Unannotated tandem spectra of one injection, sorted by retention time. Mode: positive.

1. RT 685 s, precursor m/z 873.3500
picco 197.137: 25
picco 308.049: 25
picco 402.162: 24
picco 464.378: 25
picco 536.292: 34
picco 543.325: 23
picco 630.422: 31
picco 726.477: 23
picco 729.484: 23
picco 734.590: 66
picco 735.589: 30
picco 868.704: 28
picco 869.408: 25
picco 869.486: 26
picco 869.659: 69
picco 870.433: 36
picco 870.604: 35
picco 870.667: 72
picco 871.505: 28
picco 871.611: 65
picco 871.679: 100
picco 871.777: 25

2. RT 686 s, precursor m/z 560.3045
picco 106.079: 30
picco 129.122: 28
picco 145.089: 27
picco 159.119: 26
picco 161.839: 28
picco 171.115: 24
picco 207.215: 28
picco 217.204: 26
picco 243.214: 25
picco 257.244: 27
picco 279.223: 31
picco 380.316: 70
picco 477.847: 25
picco 495.331: 24
picco 508.449: 32
picco 517.238: 25
picco 526.465: 49
picco 540.485: 25
picco 544.471: 100
picco 545.473: 35
picco 557.371: 24
picco 557.420: 38

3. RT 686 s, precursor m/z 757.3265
picco 135.119: 38
picco 205.149: 33
picco 219.094: 32
picco 226.964: 37
picco 228.107: 38
picco 257.234: 32
picco 330.237: 32
picco 331.185: 32
picco 405.413: 34
picco 407.318: 32
picco 549.302: 36
picco 569.483: 34
picco 601.506: 41
picco 711.770: 39
picco 753.512: 45
picco 754.456: 62
picco 754.499: 92
picco 754.547: 64
picco 754.604: 70
picco 754.690: 33
picco 755.488: 50
picco 755.588: 100

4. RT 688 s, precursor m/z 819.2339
picco 186.965: 24
picco 228.981: 16
picco 332.190: 19
picco 560.328: 17
picco 561.318: 16
picco 613.447: 23
picco 634.322: 31
picco 635.317: 32
picco 699.478: 34
picco 700.488: 16
picco 745.432: 100
picco 746.432: 80
picco 747.444: 24
picco 753.508: 21
picco 773.430: 39
picco 774.445: 21
picco 815.493: 19
picco 815.567: 24
picco 816.532: 47
picco 817.537: 21
picco 817.620: 29
picco 817.700: 30

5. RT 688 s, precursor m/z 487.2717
picco 112.081: 92
picco 144.096: 74
picco 145.096: 56
picco 155.103: 59
picco 155.125: 58
picco 173.089: 56
picco 207.058: 62
picco 216.924: 62
picco 217.055: 55
picco 285.301: 66
picco 313.282: 62
picco 348.693: 53
picco 350.334: 100
picco 364.331: 59
picco 386.311: 69
picco 467.474: 52
picco 468.209: 81
picco 470.408: 55
picco 484.370: 59
picco 484.476: 81
picco 485.277: 64
picco 485.366: 90

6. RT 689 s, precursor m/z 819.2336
picco 226.953: 13
picco 494.568: 12
picco 633.316: 12
picco 634.309: 15
picco 635.318: 20
picco 648.330: 12
picco 699.488: 13
picco 745.431: 100
picco 746.432: 45
picco 747.438: 23
picco 748.448: 13
picco 773.423: 17
picco 774.428: 18
picco 775.437: 11
picco 790.429: 12
picco 791.441: 16
picco 815.517: 20
picco 815.560: 19
picco 815.611: 14
picco 816.513: 15
picco 817.579: 18
picco 817.652: 13

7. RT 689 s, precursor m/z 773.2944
picco 134.102: 40
picco 153.055: 55
picco 158.963: 42
picco 226.260: 40
picco 226.949: 58
picco 295.190: 39
picco 364.330: 39
picco 494.570: 43
picco 591.509: 44
picco 594.471: 42
picco 610.452: 39
picco 642.564: 55
picco 644.478: 49
picco 769.499: 55
picco 769.538: 41
picco 769.625: 55
picco 769.689: 45
picco 770.521: 39
picco 770.603: 82
picco 770.829: 62
picco 771.527: 100
picco 771.623: 55

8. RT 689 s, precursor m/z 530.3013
picco 94.074: 73
picco 150.108: 76
picco 162.080: 65
picco 163.150: 65
picco 165.068: 89
picco 168.176: 84
picco 183.081: 82
picco 208.953: 69
picco 209.212: 68
picco 230.129: 74
picco 251.257: 68
picco 254.155: 77
picco 262.247: 81
picco 271.782: 63
picco 282.207: 74
picco 392.933: 68
picco 411.390: 68
picco 489.347: 81
picco 505.333: 68
picco 520.812: 84
picco 528.504: 100
picco 530.296: 69

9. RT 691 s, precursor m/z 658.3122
picco 121.117: 54
picco 138.052: 53
picco 171.112: 49
picco 214.147: 49
picco 231.195: 53
picco 254.278: 56
picco 309.224: 53
picco 323.201: 50
picco 333.168: 49
picco 390.266: 54
picco 416.311: 50
picco 432.306: 100
picco 444.346: 52
picco 489.333: 60
picco 559.511: 56
picco 588.531: 53
picco 640.464: 54
picco 641.436: 52
picco 654.478: 67
picco 655.481: 71
picco 656.485: 66
picco 656.519: 62

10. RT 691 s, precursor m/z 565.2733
picco 105.072: 13
picco 143.085: 4
picco 165.065: 7
picco 206.180: 4
picco 226.949: 11
picco 265.963: 4
picco 269.132: 16
picco 282.324: 7
picco 284.288: 4
picco 287.138: 100
picco 288.145: 18
picco 290.249: 4
picco 362.934: 7
picco 408.789: 4
picco 501.438: 4
picco 546.494: 4
picco 548.540: 4
picco 556.324: 4
picco 562.473: 6
picco 563.300: 6
picco 563.371: 7
picco 563.418: 6

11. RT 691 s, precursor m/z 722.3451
picco 117.073: 34
picco 128.912: 28
picco 141.132: 28
picco 157.107: 28
picco 467.355: 28
picco 546.525: 30
picco 658.500: 33
picco 683.478: 37
picco 685.435: 62
picco 685.505: 34
picco 703.512: 44
picco 705.547: 33
picco 718.592: 100
picco 718.809: 54
picco 719.487: 36
picco 719.544: 53
picco 719.608: 46
picco 719.809: 54
picco 720.478: 65
picco 720.527: 55
picco 720.611: 66
picco 720.805: 31

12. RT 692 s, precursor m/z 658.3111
picco 154.877: 55
picco 178.085: 48
picco 243.176: 57
picco 252.874: 69
picco 302.127: 49
picco 302.203: 58
picco 306.207: 79
picco 306.237: 58
picco 332.253: 64
picco 334.274: 50
picco 404.312: 68
picco 418.247: 48
picco 418.300: 48
picco 478.796: 49
picco 488.333: 96
picco 555.443: 74
picco 617.389: 54
picco 654.583: 49
picco 655.524: 57
picco 656.376: 47
picco 656.556: 100
picco 656.635: 53

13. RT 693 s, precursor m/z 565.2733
picco 105.071: 13
picco 150.066: 4
picco 210.110: 4
picco 226.947: 7
picco 260.236: 4
picco 269.128: 5
picco 287.138: 100
picco 288.140: 26
picco 289.148: 8
picco 340.348: 5
picco 353.321: 4
picco 362.928: 11
picco 441.377: 4
picco 442.369: 5
picco 452.213: 5
picco 465.534: 5
picco 469.372: 7
picco 533.352: 5
picco 551.492: 4
picco 562.381: 7
picco 563.319: 4
picco 563.429: 7

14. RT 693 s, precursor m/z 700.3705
picco 208.206: 14
picco 252.263: 15
picco 264.268: 85
picco 265.268: 23
picco 267.169: 11
picco 282.278: 12
picco 331.272: 11
picco 430.899: 12
picco 498.914: 11
picco 520.506: 34
picco 521.508: 12
picco 538.515: 16
picco 574.477: 11
picco 622.408: 11
picco 646.371: 12
picco 682.564: 59
picco 683.563: 22
picco 684.561: 15
picco 696.565: 12
picco 697.481: 11
picco 697.987: 14
picco 698.487: 100

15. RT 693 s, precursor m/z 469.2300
picco 64.092: 27
picco 193.088: 28
picco 203.174: 28
picco 262.251: 23
picco 262.831: 24
picco 287.106: 30
picco 296.340: 22
picco 325.165: 20
picco 417.913: 23
picco 430.665: 22
picco 466.311: 30
picco 466.538: 100
picco 467.302: 22
picco 467.377: 19
picco 467.540: 20

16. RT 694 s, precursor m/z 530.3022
picco 105.073: 5
picco 137.049: 5
picco 191.102: 4
picco 245.234: 5
picco 254.286: 6
picco 256.135: 5
picco 264.272: 5
picco 266.285: 12
picco 284.294: 16
picco 292.142: 5
picco 492.472: 10
picco 493.164: 6
picco 494.476: 5
picco 510.487: 100
picco 510.540: 7
picco 511.487: 34
picco 512.386: 4
picco 512.494: 11
picco 519.872: 5
picco 527.402: 5
picco 528.408: 6
picco 528.498: 65

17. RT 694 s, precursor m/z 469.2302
picco 156.188: 21
picco 200.957: 22
picco 210.125: 21
picco 266.210: 24
picco 270.144: 15
picco 289.041: 20
picco 306.205: 22
picco 313.023: 17
picco 326.282: 22
picco 352.800: 17
picco 410.240: 25
picco 426.303: 16
picco 451.363: 15
picco 454.353: 18
picco 466.531: 100
picco 467.245: 17
picco 467.535: 95
picco 469.234: 13

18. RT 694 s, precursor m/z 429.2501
picco 125.067: 10
picco 139.080: 11
picco 149.094: 14
picco 151.153: 12
picco 158.966: 13
picco 159.118: 12
picco 163.113: 25
picco 165.092: 100
picco 166.097: 15
picco 173.137: 13
picco 175.074: 10
picco 175.114: 17
picco 177.092: 28
picco 187.156: 12
picco 189.128: 17
picco 191.107: 32
picco 205.124: 19
picco 226.949: 36
picco 324.326: 11
picco 373.302: 14
picco 411.368: 16
picco 427.314: 14

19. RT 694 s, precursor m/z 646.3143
picco 105.073: 68
picco 134.099: 36
picco 146.126: 40
picco 189.159: 33
picco 200.141: 43
picco 236.182: 35
picco 252.305: 35
picco 264.265: 54
picco 324.280: 39
picco 334.249: 36
picco 348.290: 39
picco 371.188: 36
picco 504.372: 49
picco 547.216: 37
picco 547.372: 35
picco 562.317: 33
picco 632.628: 43
picco 643.367: 39
picco 643.613: 34
picco 644.418: 57
picco 644.501: 100
picco 644.794: 37

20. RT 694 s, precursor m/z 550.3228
picco 111.986: 30
picco 142.949: 33
picco 152.141: 33
picco 165.162: 31
picco 215.099: 32
picco 222.217: 34
picco 226.245: 34
picco 263.261: 70
picco 264.272: 30
picco 294.142: 31
picco 328.313: 40
picco 382.842: 38
picco 412.214: 34
picco 423.346: 38
picco 470.356: 30
picco 495.455: 30
picco 530.562: 30
picco 532.471: 100
picco 547.372: 34
picco 547.607: 32
picco 548.291: 48
picco 548.468: 68

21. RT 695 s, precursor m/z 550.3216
picco 120.053: 25
picco 137.049: 33
picco 211.110: 23
picco 258.222: 25
picco 262.259: 24
picco 264.274: 26
picco 268.303: 39
picco 282.316: 36
picco 466.424: 23
picco 469.365: 36
picco 497.278: 34
picco 509.539: 23
picco 532.473: 100
picco 534.480: 38
picco 547.290: 59
picco 547.374: 34
picco 547.428: 61
picco 547.630: 37
picco 548.217: 34
picco 548.296: 32
picco 548.468: 55
picco 548.784: 30

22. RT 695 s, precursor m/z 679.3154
picco 185.103: 41
picco 199.149: 54
picco 250.258: 35
picco 253.049: 38
picco 291.211: 37
picco 293.140: 36
picco 319.151: 46
picco 379.195: 35
picco 399.076: 35
picco 405.270: 35
picco 423.224: 47
picco 469.352: 37
picco 495.288: 37
picco 567.464: 35
picco 649.432: 37
picco 675.477: 53
picco 676.415: 48
picco 676.478: 62
picco 676.519: 68
picco 676.555: 38
picco 677.456: 70
picco 677.487: 100

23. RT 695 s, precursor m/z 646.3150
picco 94.072: 37
picco 105.065: 39
picco 134.095: 40
picco 142.957: 55
picco 177.083: 50
picco 348.287: 48
picco 349.288: 65
picco 352.259: 100
picco 364.297: 39
picco 478.349: 88
picco 505.388: 45
picco 574.482: 39
picco 578.397: 37
picco 578.436: 37
picco 630.569: 39
picco 632.627: 69
picco 643.359: 39
picco 643.449: 54
picco 643.519: 51
picco 644.103: 38
picco 644.405: 46
picco 644.472: 49

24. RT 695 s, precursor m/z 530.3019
picco 95.084: 11
picco 97.095: 12
picco 109.105: 12
picco 184.203: 12
picco 191.149: 11
picco 194.140: 14
picco 265.273: 11
picco 266.282: 37
picco 271.290: 11
picco 284.296: 18
picco 403.325: 11
picco 470.197: 13
picco 471.229: 10
picco 489.388: 10
picco 491.367: 11
picco 493.407: 11
picco 510.388: 11
picco 510.489: 100
picco 511.492: 25
picco 512.493: 13
picco 527.437: 19
picco 528.502: 72

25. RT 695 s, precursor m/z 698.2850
picco 121.102: 46
picco 186.963: 57
picco 198.961: 44
picco 226.951: 100
picco 243.219: 45
picco 253.169: 50
picco 264.268: 63
picco 311.226: 43
picco 331.229: 50
picco 375.958: 44
picco 467.379: 45
picco 510.566: 49
picco 520.499: 54
picco 566.881: 57
picco 652.421: 46
picco 683.561: 59
picco 694.453: 51
picco 695.453: 52
picco 695.602: 46
picco 695.944: 44
picco 696.446: 53
picco 696.716: 47

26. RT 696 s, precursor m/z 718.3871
picco 145.109: 17
picco 226.951: 19
picco 232.184: 18
picco 246.224: 16
picco 465.237: 18
picco 478.441: 18
picco 505.796: 17
picco 557.539: 18
picco 584.467: 29
picco 586.518: 24
picco 590.477: 20
picco 594.465: 18
picco 685.504: 52
picco 686.502: 20
picco 702.504: 20
picco 703.515: 35
picco 714.510: 20
picco 715.508: 58
picco 715.583: 21
picco 716.489: 22
picco 716.584: 100
picco 716.798: 22

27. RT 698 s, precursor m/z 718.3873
picco 177.132: 37
picco 214.152: 37
picco 263.133: 38
picco 307.193: 50
picco 421.254: 38
picco 464.357: 60
picco 529.456: 42
picco 579.403: 44
picco 586.472: 81
picco 604.887: 40
picco 667.497: 65
picco 685.504: 50
picco 698.600: 51
picco 703.518: 48
picco 704.504: 73
picco 714.613: 43
picco 715.492: 68
picco 715.570: 100
picco 715.746: 38
picco 716.456: 47
picco 716.585: 88
picco 716.694: 44

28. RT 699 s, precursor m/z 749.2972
picco 461.233: 2
picco 495.564: 2
picco 548.299: 2
picco 562.294: 11
picco 563.299: 4
picco 570.523: 2
picco 709.387: 3
picco 719.449: 4
picco 729.442: 3
picco 745.514: 10
picco 746.518: 8
picco 746.593: 3
picco 746.632: 5
picco 746.846: 4
picco 747.450: 100
picco 747.583: 2
picco 747.643: 2

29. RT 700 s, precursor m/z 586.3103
picco 125.049: 27
picco 160.110: 23
picco 220.142: 22
picco 245.132: 21
picco 252.274: 22
picco 299.164: 21
picco 318.654: 21
picco 328.212: 21
picco 333.242: 30
picco 346.242: 23
picco 383.349: 23
picco 471.342: 21
picco 492.290: 22
picco 518.420: 29
picco 542.377: 23
picco 566.531: 21
picco 568.494: 23
picco 582.898: 23
picco 583.386: 39
picco 584.394: 37
picco 584.460: 100
picco 584.503: 28

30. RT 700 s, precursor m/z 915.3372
picco 213.125: 40
picco 316.034: 36
picco 411.261: 34
picco 414.403: 39
picco 425.212: 34
picco 478.188: 36
picco 515.322: 36
picco 522.616: 46
picco 523.602: 61
picco 604.681: 37
picco 623.787: 41
picco 643.488: 38
picco 716.250: 37
picco 735.548: 55
picco 791.353: 38
picco 897.537: 46
picco 911.580: 43
picco 911.719: 54
picco 912.589: 63
picco 912.638: 44
picco 913.589: 100
picco 913.633: 50

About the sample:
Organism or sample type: Cyanobacteria
Mass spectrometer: maXis
Preparation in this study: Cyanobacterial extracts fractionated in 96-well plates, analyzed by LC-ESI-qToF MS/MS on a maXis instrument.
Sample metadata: method: LC-ESI-qToF MS/MS, maXis
Project: Cyanobacteria
Accession: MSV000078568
